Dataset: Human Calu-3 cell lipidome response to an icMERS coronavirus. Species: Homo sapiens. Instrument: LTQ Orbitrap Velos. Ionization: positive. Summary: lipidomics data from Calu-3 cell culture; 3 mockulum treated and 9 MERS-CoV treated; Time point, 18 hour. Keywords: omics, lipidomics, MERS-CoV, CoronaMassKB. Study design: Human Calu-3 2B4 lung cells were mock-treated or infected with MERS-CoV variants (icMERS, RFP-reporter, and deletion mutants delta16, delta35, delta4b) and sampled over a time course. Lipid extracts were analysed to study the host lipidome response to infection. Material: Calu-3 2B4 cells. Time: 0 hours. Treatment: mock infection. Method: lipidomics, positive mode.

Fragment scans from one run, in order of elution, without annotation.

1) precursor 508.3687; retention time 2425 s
Low (below 10%)	490.4702
High (above 50% of base peak)	314.3421

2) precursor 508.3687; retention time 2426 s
Low (below 10%)	491.4988
Mid (10-50%)	490.5773
High (above 50% of base peak)	314.3782

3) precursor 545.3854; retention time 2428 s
Low (below 10%)	293.0027 / 351.4087 / 387.1254 / 405.6667 / 419.3136 / 459.8761 / 471.3264 / 488.2535 / 503.4236 / 516.2828
Mid (10-50%)	276.8626 / 485.3146 / 487.3137 / 489.3890 / 500.7875 / 509.3413 / 528.4996
High (above 50% of base peak)	527.3851

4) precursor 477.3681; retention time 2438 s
Low (below 10%)	283.1858 / 347.2985 / 360.2275 / 378.2202 / 389.3129 / 390.2734 / 399.3986 / 401.3824 / 402.6981 / 420.4280 / 421.4742 / 431.3310 / 432.4727 / 436.3693
Mid (10-50%)	417.4829 / 419.4298 / 460.3645
High (above 50% of base peak)	459.4522

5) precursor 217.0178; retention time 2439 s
Low (below 10%)	107.1211 / 111.1199 / 114.1280 / 115.0000 / 132.0568 / 147.1763 / 157.9284 / 159.1394 / 171.1511 / 180.0977 / 200.1735
Mid (10-50%)	155.1042 / 173.1585 / 174.8208 / 176.0034 / 189.1644
High (above 50% of base peak)	157.1140 / 199.1331

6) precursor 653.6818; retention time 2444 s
Low (below 10%)	635.6619 / 636.5734 / 645.0535
Mid (10-50%)	326.3559 / 328.3471
High (above 50% of base peak)	327.3419

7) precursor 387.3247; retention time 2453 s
Low (below 10%)	217.2276 / 219.1444 / 243.2581
Mid (10-50%)	173.0380 / 369.3314
High (above 50% of base peak)	201.0601

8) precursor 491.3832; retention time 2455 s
Low (below 10%)	149.0788 / 249.1807 / 270.3213 / 357.3948 / 403.3377 / 407.1450 / 417.3568 / 432.5116 / 435.3805 / 446.4606 / 449.3972 / 455.4970 / 456.4682 / 463.4912
Mid (10-50%)	431.3422 / 433.3884 / 474.5587
High (above 50% of base peak)	473.4621

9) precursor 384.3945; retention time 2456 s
Low (below 10%)	94.9690 / 97.1001 / 100.8779 / 124.9850 / 135.9967 / 136.8946 / 178.9119 / 326.2050
High (above 50% of base peak)	103.0752 / 310.3103 / 323.3306 / 366.3732

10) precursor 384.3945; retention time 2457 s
Low (below 10%)	102.9912 / 175.1891 / 311.3371 / 324.3810 / 337.2639 / 348.2917 / 356.3508
Mid (10-50%)	310.3233 / 323.3605 / 367.3563 / 384.3919
High (above 50% of base peak)	366.3761

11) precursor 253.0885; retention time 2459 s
Low (below 10%)	137.0443 / 138.1692 / 139.0344 / 151.1319 / 165.2029 / 168.9389 / 175.0821 / 177.0269 / 194.0818 / 207.2082 / 225.2362 / 236.2641
Mid (10-50%)	193.0401 / 196.2139 / 211.0295 / 217.1618
High (above 50% of base peak)	195.1234 / 235.1563

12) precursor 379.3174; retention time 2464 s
Low (below 10%)	97.1181 / 109.0645 / 111.0748 / 123.0211 / 151.1144 / 165.1355 / 179.1434 / 239.1344 / 267.2604 / 277.2086 / 321.3482 / 323.3194 / 362.3930
Mid (10-50%)	281.1558 / 291.2137 / 319.3220 / 343.2518
High (above 50% of base peak)	361.3472

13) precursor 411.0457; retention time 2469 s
Low (below 10%)	285.3525 / 350.3473 / 369.3381
Mid (10-50%)	284.3392 / 351.3132 / 392.4375 / 393.3484
High (above 50% of base peak)	216.9894

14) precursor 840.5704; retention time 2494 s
Low (below 10%)	437.2397 / 509.3863 / 510.3741 / 633.7676 / 641.7272 / 660.5961 / 740.6505 / 742.7247 / 753.6050 / 755.3054 / 781.5826 / 809.1386 / 823.6539
Mid (10-50%)	782.6779 / 804.7186 / 806.7557
High (above 50% of base peak)	655.7485 / 822.6849

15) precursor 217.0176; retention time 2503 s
Low (below 10%)	115.0768 / 127.1042 / 130.1100 / 180.9950 / 197.9819
Mid (10-50%)	155.0761 / 158.0030 / 175.9854
High (above 50% of base peak)	157.0494 / 173.1019 / 199.0646

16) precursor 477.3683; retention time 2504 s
Low (below 10%)	137.0493 / 251.2731 / 289.1948 / 337.2713 / 375.4184 / 384.3230 / 389.3211 / 418.5113 / 433.2213 / 435.4002 / 441.4156 / 442.4479 / 449.4700
Mid (10-50%)	417.3485 / 419.4933 / 421.3559 / 460.4099
High (above 50% of base peak)	459.4291

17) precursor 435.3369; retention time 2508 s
Mid (10-50%)	85.1081 / 86.0748 / 127.0948 / 128.1062 / 141.0577 / 142.1380 / 276.2141 / 277.1418 / 290.1826 / 291.2635 / 294.2711 / 295.2130 / 308.2517 / 322.9768 / 375.3676 / 377.4032 / 418.4173
High (above 50% of base peak)	417.4278

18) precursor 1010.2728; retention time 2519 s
Low (below 10%)	635.3414 / 993.3441
Mid (10-50%)	339.9874 / 654.2336
High (above 50% of base peak)	636.2722

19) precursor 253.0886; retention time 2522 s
Low (below 10%)	123.0407 / 137.1056 / 138.1450 / 165.1838 / 169.0739 / 177.0224 / 179.1194 / 197.1806 / 207.1400 / 225.1512
Mid (10-50%)	59.0030 / 193.0531 / 196.1784 / 210.9709 / 217.1159 / 236.1483
High (above 50% of base peak)	194.9933 / 235.1190

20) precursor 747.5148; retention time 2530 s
Low (below 10%)	236.2114 / 293.7157 / 463.2189 / 465.2359
Mid (10-50%)	185.0774
High (above 50% of base peak)	184.0734

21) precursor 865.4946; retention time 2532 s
Low (below 10%)	142.9481 / 176.9923 / 198.9743 / 339.2904 / 373.2117 / 425.2675 / 537.2574 / 583.2429
Mid (10-50%)	124.9376 / 463.2202 / 481.2301 / 527.2146
High (above 50% of base peak)	509.2041 / 865.4965

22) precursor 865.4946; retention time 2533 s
Low (below 10%)	464.2505 / 481.3146 / 527.2975 / 831.7317 / 848.7198
Mid (10-50%)	463.2629 / 510.3424 / 847.6666
High (above 50% of base peak)	509.2860

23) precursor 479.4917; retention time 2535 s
Low (below 10%)	141.0957 / 404.4538 / 406.4886 / 419.3374 / 420.3560 / 421.3866 / 422.2930 / 423.4254 / 433.3068 / 435.4500 / 437.4038 / 447.7677
Mid (10-50%)	405.4763 / 434.3842 / 461.4864 / 462.4705
High (above 50% of base peak)	140.0355

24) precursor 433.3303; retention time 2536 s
Low (below 10%)	287.9425 / 415.5057
Mid (10-50%)	99.0570 / 148.9371 / 293.1680 / 307.1748
High (above 50% of base peak)	85.0662 / 127.0441 / 141.0568 / 275.0975 / 289.1075

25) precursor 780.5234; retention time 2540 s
Low (below 10%)	455.2204 / 459.3029 / 540.3837 / 562.5371 / 695.2043 / 720.7247 / 737.7839
Mid (10-50%)	364.3550 / 392.3617 / 650.6409 / 722.6266 / 744.7062 / 746.6605 / 763.6528
High (above 50% of base peak)	183.9625 / 639.6135 / 721.5464 / 762.6758

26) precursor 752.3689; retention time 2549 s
Low (below 10%)	105.0650 / 125.0006 / 293.2668 / 341.6841 / 348.3548 / 358.2066 / 370.7675 / 384.1885 / 492.4125 / 617.2709 / 660.2422 / 663.8372
High (above 50% of base peak)	184.0733

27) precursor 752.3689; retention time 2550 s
Mid (10-50%)	364.2386 / 392.3043 / 512.2701 / 560.3297 / 566.6702 / 611.6934 / 635.5957 / 654.2929 / 692.4541 / 693.6546 / 694.5674 / 706.5483 / 716.7711 / 717.6727 / 735.6755
High (above 50% of base peak)	183.9960 / 734.0007 / 734.6996

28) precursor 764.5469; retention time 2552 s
Low (below 10%)	390.3479 / 437.2891 / 524.4352 / 579.7011 / 622.9121 / 705.6550 / 747.6101
Mid (10-50%)	184.0206 / 375.3294 / 541.5812 / 543.5758 / 583.6266 / 664.6697 / 666.6898 / 706.6406
High (above 50% of base peak)	401.3047 / 623.6082 / 746.6021

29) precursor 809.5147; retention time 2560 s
Low (below 10%)	124.9993 / 305.9811 / 412.9981 / 657.9293
Mid (10-50%)	185.0771
High (above 50% of base peak)	184.0733

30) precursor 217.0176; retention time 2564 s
Low (below 10%)	89.0115 / 95.9036 / 115.0926 / 130.0975 / 133.0479 / 142.9612 / 147.1043 / 155.9548 / 159.1141 / 189.1855
Mid (10-50%)	111.0413 / 154.9799 / 157.9973 / 175.0671 / 175.9740 / 199.0669
High (above 50% of base peak)	157.0478 / 173.1335

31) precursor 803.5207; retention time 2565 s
Low (below 10%)	95.0853 / 109.1010 / 121.1009 / 129.0551 / 135.1171 / 155.0109 / 159.1159 / 185.0763 / 227.1797 / 247.2396 / 269.2276 / 435.1542 / 465.2378
Mid (10-50%)	293.2267 / 311.2370 / 385.2742
High (above 50% of base peak)	184.0734 / 339.2897

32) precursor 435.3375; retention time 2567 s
Mid (10-50%)	85.0351 / 86.1212 / 127.0262 / 128.0519 / 141.0452 / 142.0590 / 275.1646 / 276.1841 / 277.1416 / 289.3430 / 290.1579 / 294.2545 / 309.2336 / 322.9801 / 377.3842 / 418.4240
High (above 50% of base peak)	291.2350 / 417.4135

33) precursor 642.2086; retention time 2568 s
Low (below 10%)	201.2515 / 341.3078 / 499.2824 / 571.1910 / 598.3324
Mid (10-50%)	222.9938 / 371.0863 / 445.1855 / 503.3643 / 582.4763 / 584.5026 / 606.6733 / 607.3756 / 623.6854 / 624.6341 / 625.6168
High (above 50% of base peak)	355.0348 / 593.2428

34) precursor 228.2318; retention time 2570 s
Low (below 10%)	111.0164 / 113.1186 / 116.0469 / 167.0217 / 169.0096 / 175.0834 / 182.1048 / 184.8786 / 187.0020 / 192.2218 / 203.0307
Mid (10-50%)	167.9896 / 170.2029 / 186.0753 / 193.1550 / 211.1139
High (above 50% of base peak)	128.0235 / 210.1013

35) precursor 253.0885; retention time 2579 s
Low (below 10%)	95.0845 / 105.9188 / 126.9366 / 132.9634 / 201.8830
Mid (10-50%)	108.9264 / 116.9681 / 150.9555 / 178.1588 / 193.0023 / 195.0359 / 211.0305 / 229.9223 / 235.1641 / 235.2211 / 236.2010
High (above 50% of base peak)	168.9842 / 196.1699

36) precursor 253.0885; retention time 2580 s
Low (below 10%)	115.0665 / 123.1329 / 137.0365 / 151.1284 / 175.0385 / 177.1423 / 179.0823 / 207.1300
Mid (10-50%)	59.0439 / 138.1540 / 168.9794 / 193.0185 / 196.0928 / 217.1517 / 236.2325
High (above 50% of base peak)	194.9279 / 210.9746 / 235.1142

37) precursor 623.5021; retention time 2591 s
Low (below 10%)	239.2030 / 293.2831 / 311.3002 / 339.2320 / 367.2814 / 605.4246 / 606.4764
Mid (10-50%)	313.2618 / 511.3850
High (above 50% of base peak)	567.3662

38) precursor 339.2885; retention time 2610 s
Low (below 10%)	107.1447 / 123.1052 / 137.1184 / 153.1276 / 165.1269
Mid (10-50%)	81.0253 / 93.0344 / 97.1260 / 109.1003 / 121.0827 / 135.0235 / 149.1219 / 163.1454 / 177.2004
High (above 50% of base peak)	247.2213 / 265.2731 / 321.3500 / 339.2848

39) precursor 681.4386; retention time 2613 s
Low (below 10%)	342.0359 / 597.3381 / 622.4725 / 637.7563 / 638.7293 / 645.4436
Mid (10-50%)	295.1454 / 395.4196 / 557.6795 / 583.5063 / 621.6186 / 623.6849 / 626.9900 / 639.5440 / 651.7595 / 664.5215 / 673.0026
High (above 50% of base peak)	663.5467

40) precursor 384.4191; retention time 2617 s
Low (below 10%)	95.0603 / 125.0923 / 175.1025 / 213.2337 / 268.2682 / 302.0829 / 310.3051 / 324.3161 / 327.2171 / 339.4123
Mid (10-50%)	103.0234 / 323.3753 / 337.3644 / 367.3629
High (above 50% of base peak)	212.1821 / 366.3858

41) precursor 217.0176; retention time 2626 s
Low (below 10%)	83.0665 / 95.0867 / 111.0503 / 115.1050 / 121.0265 / 129.0833 / 147.1455 / 158.0533 / 175.1576 / 181.2237 / 193.0195 / 198.1758
Mid (10-50%)	155.0998 / 173.0985 / 175.9634
High (above 50% of base peak)	157.0510 / 199.0985

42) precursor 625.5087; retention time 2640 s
Mid (10-50%)	297.2615 / 313.3180 / 315.3551 / 339.3344 / 341.3508 / 359.3827 / 369.4355 / 386.3121 / 455.3832 / 479.5191 / 549.5440 / 565.3900 / 566.4482 / 567.4890 / 569.4952 / 589.6092 / 608.5516
High (above 50% of base peak)	607.5800

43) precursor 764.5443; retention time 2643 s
Low (below 10%)	364.2386 / 375.2729 / 390.3275 / 401.2642 / 498.3845 / 524.4101 / 579.3862
Mid (10-50%)	623.5185 / 746.5212
High (above 50% of base peak)	183.9646

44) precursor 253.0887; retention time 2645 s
Low (below 10%)	95.0580 / 97.0237 / 98.1173 / 111.1015 / 151.0663 / 168.9723 / 177.0222 / 189.0054 / 207.2136
Mid (10-50%)	59.0475 / 138.0737 / 192.9299 / 196.1592 / 217.2775 / 236.2344
High (above 50% of base peak)	195.0120 / 210.9708 / 235.1920

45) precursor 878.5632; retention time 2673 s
Low (below 10%)	577.6260 / 597.2858 / 599.7332 / 605.8896 / 607.6052 / 615.6217 / 695.6788 / 698.7908 / 750.5504 / 831.5984 / 854.7017 / 860.1600
Mid (10-50%)	818.7913 / 819.7981 / 820.6996 / 860.8683 / 861.8346
High (above 50% of base peak)	286.9469

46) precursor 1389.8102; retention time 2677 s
Mid (10-50%)	396.2919 / 512.3845 / 894.4683 / 1117.5671 / 1125.1997 / 1169.0094 / 1209.8615 / 1243.3579 / 1304.8711 / 1333.5448
High (above 50% of base peak)	739.6765 / 757.0931 / 904.6813 / 954.8671 / 1081.7682 / 1182.2094 / 1371.8693 / 1372.6383

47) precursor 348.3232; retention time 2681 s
Low (below 10%)	128.1479 / 149.1974 / 168.2088 / 191.1918 / 249.1718 / 250.2743 / 260.3233 / 262.9407 / 264.2901 / 267.0175 / 280.3491 / 290.1946 / 313.1770 / 320.3743 / 340.2717
Mid (10-50%)	109.1500 / 291.1468
High (above 50% of base peak)	330.3891

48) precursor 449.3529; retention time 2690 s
Low (below 10%)	84.1046 / 143.0420 / 149.0840 / 389.3819 / 413.4505 / 432.5253
Mid (10-50%)	85.0789 / 99.0703 / 123.0926 / 289.1816 / 290.1912 / 291.2552 / 307.2394
High (above 50% of base peak)	141.0117 / 142.0713 / 308.2136 / 309.2250 / 431.4059

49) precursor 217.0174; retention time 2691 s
Low (below 10%)	114.1006 / 115.1380 / 158.1403 / 175.1590 / 189.1614 / 198.0876 / 200.0918
Mid (10-50%)	129.1216 / 155.0274 / 173.0466 / 176.0239 / 199.1517
High (above 50% of base peak)	157.0120

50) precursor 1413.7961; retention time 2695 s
Low (below 10%)	696.3024 / 901.6893 / 1266.8103 / 1267.8416 / 1268.8853
High (above 50% of base peak)	1413.7937

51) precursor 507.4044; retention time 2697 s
Low (below 10%)	225.0576 / 252.2703 / 253.3193 / 329.4049 / 393.3770 / 409.4175 / 410.4918 / 425.2614 / 445.4748 / 448.5108 / 451.5256 / 477.5213 / 488.6516
Mid (10-50%)	447.4841 / 461.5126 / 471.4198 / 490.5203
High (above 50% of base peak)	489.4909

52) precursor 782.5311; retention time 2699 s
Low (below 10%)	422.4744 / 445.3002 / 542.4615 / 684.6563 / 700.7371 / 710.0054 / 746.5813 / 763.9648 / 765.6725
Mid (10-50%)	184.0134 / 336.3859 / 597.6443 / 599.6354 / 641.7176 / 697.6230 / 724.7051 / 764.7458
High (above 50% of base peak)	723.6208

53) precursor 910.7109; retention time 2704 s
Mid (10-50%)	284.0630 / 464.4402 / 470.4103 / 491.3472 / 639.5522 / 649.7343 / 651.7289 / 748.6515 / 749.4874 / 826.7042 / 850.8486 / 853.9405 / 875.3552 / 891.1271 / 893.7521 / 898.9019
High (above 50% of base peak)	650.7207 / 892.7095

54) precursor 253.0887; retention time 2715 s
Low (below 10%)	111.0473 / 115.0877 / 138.1697 / 139.1129 / 150.9663 / 169.0133 / 174.9058 / 178.1141 / 179.1502 / 207.1191
Mid (10-50%)	59.0095 / 192.9339 / 196.0658 / 217.1256 / 236.1802
High (above 50% of base peak)	195.0046 / 210.9424 / 235.1375

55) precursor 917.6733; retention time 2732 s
Low (below 10%)	899.6310
High (above 50% of base peak)	469.4094 / 470.4175 / 471.3916

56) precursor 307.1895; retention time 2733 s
Low (below 10%)	99.1005 / 251.0797
Mid (10-50%)	85.0598 / 141.0734 / 166.9615 / 289.1348
High (above 50% of base peak)	148.9273

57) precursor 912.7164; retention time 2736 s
Mid (10-50%)	287.0448 / 419.2032 / 655.9496 / 702.6953 / 798.5056 / 838.5853 / 877.0026
High (above 50% of base peak)	652.6590 / 653.7350 / 700.6185 / 792.9597 / 825.7307 / 826.6752 / 827.6923 / 828.4978 / 853.7499 / 894.6747 / 895.5902

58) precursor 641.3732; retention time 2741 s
Low (below 10%)	92.1256 / 95.0851 / 103.8981 / 106.9493 / 109.0930 / 109.1003 / 133.0314 / 299.0719 / 304.1081 / 381.2205 / 464.1311 / 603.6653 / 619.9987
Mid (10-50%)	495.4408 / 517.4211
High (above 50% of base peak)	146.9819

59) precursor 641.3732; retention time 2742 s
Low (below 10%)	194.9528 / 469.4560 / 581.7927 / 583.6165 / 623.5709
Mid (10-50%)	495.4571 / 624.7256
High (above 50% of base peak)	517.4993

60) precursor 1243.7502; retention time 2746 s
Mid (10-50%)	535.4863 / 723.8457 / 745.8665 / 789.7684 / 851.6539 / 858.5638 / 860.7612 / 911.9352 / 919.7286 / 955.7846 / 959.4818 / 970.9075 / 971.7162 / 1088.1135 / 1105.6604 / 1183.6213
High (above 50% of base peak)	930.2437 / 1225.8420

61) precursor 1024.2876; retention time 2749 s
Low (below 10%)	622.2285 / 1007.1057
Mid (10-50%)	339.9779 / 668.2231
High (above 50% of base peak)	650.2567

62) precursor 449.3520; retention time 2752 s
Low (below 10%)	101.1384 / 149.9951 / 389.4008 / 430.7268
Mid (10-50%)	85.0412 / 86.0750 / 99.0427 / 100.0592 / 143.1157 / 289.2556 / 307.2289 / 308.2513 / 431.4723
High (above 50% of base peak)	141.0468 / 142.0953 / 290.2157 / 291.1942 / 309.2475

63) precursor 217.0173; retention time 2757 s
Low (below 10%)	111.0481 / 114.0337 / 115.0019 / 125.0434 / 147.1119 / 156.0960 / 159.1278 / 161.0811 / 174.0981 / 189.1163
Mid (10-50%)	128.9970 / 155.0933 / 175.1005 / 176.0570 / 198.2467
High (above 50% of base peak)	157.0741 / 173.0476 / 199.0582

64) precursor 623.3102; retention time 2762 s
Low (below 10%)	137.0323 / 249.2487 / 567.4141 / 603.8226
Mid (10-50%)	604.8268 / 605.7028
High (above 50% of base peak)	267.1900 / 321.9635 / 606.3653

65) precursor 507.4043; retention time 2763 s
Low (below 10%)	225.0963 / 253.1603 / 379.1319 / 419.4552 / 431.0799 / 433.4027 / 445.4272 / 449.4246 / 450.0683 / 451.3190 / 461.5046 / 465.4352 / 488.5302 / 490.4840
Mid (10-50%)	447.4135 / 448.3653 / 471.4818
High (above 50% of base peak)	489.4958

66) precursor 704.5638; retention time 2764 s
Low (below 10%)	125.0001 / 187.0813
Mid (10-50%)	185.0771 / 186.0779
High (above 50% of base peak)	184.0735

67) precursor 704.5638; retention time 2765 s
Low (below 10%)	186.9672 / 644.6088 / 687.4801
Mid (10-50%)	184.9483 / 185.9574 / 686.5659
High (above 50% of base peak)	183.9629

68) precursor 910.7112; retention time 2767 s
Low (below 10%)	629.5372 / 823.5821 / 892.6158
Mid (10-50%)	283.0564 / 285.0470 / 626.2543 / 647.6368 / 651.6320 / 723.6220 / 724.8179 / 808.8468 / 825.7726 / 850.4283 / 874.8052 / 893.6860
High (above 50% of base peak)	648.6170 / 649.5705 / 650.6041

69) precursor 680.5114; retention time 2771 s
Low (below 10%)	124.9998
Mid (10-50%)	185.0770 / 186.0779
High (above 50% of base peak)	184.0734

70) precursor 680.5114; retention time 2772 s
Low (below 10%)	539.5942 / 556.5817 / 621.5514 / 662.6588 / 663.6475
Mid (10-50%)	185.0267 / 186.0027
High (above 50% of base peak)	184.0122

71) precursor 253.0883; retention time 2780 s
Low (below 10%)	97.1099 / 123.0568 / 138.1267 / 151.0737 / 165.1221 / 179.2253 / 197.0860 / 207.1699 / 221.1434
Mid (10-50%)	59.0239 / 168.9099 / 192.9965 / 196.1910 / 217.1825 / 236.1938
High (above 50% of base peak)	194.9838 / 210.9350 / 235.1249

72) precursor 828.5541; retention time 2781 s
Low (below 10%)	629.6993 / 687.6536 / 705.6107 / 768.7054 / 769.5326 / 785.7501 / 794.7780 / 811.6336
Mid (10-50%)	622.4958 / 741.5626 / 810.6545
High (above 50% of base peak)	184.0068

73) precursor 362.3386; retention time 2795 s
Low (below 10%)	118.9374 / 179.8910
Mid (10-50%)	264.2692
High (above 50% of base peak)	362.3413

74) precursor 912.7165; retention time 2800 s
Low (below 10%)	369.3582 / 630.7423 / 651.5908 / 727.8433 / 765.4904 / 787.6305 / 811.5845
Mid (10-50%)	286.9563 / 726.5276 / 794.7335 / 825.6824 / 827.7002 / 828.7439 / 852.7120 / 894.7404 / 895.7015
High (above 50% of base peak)	652.6743 / 793.6090
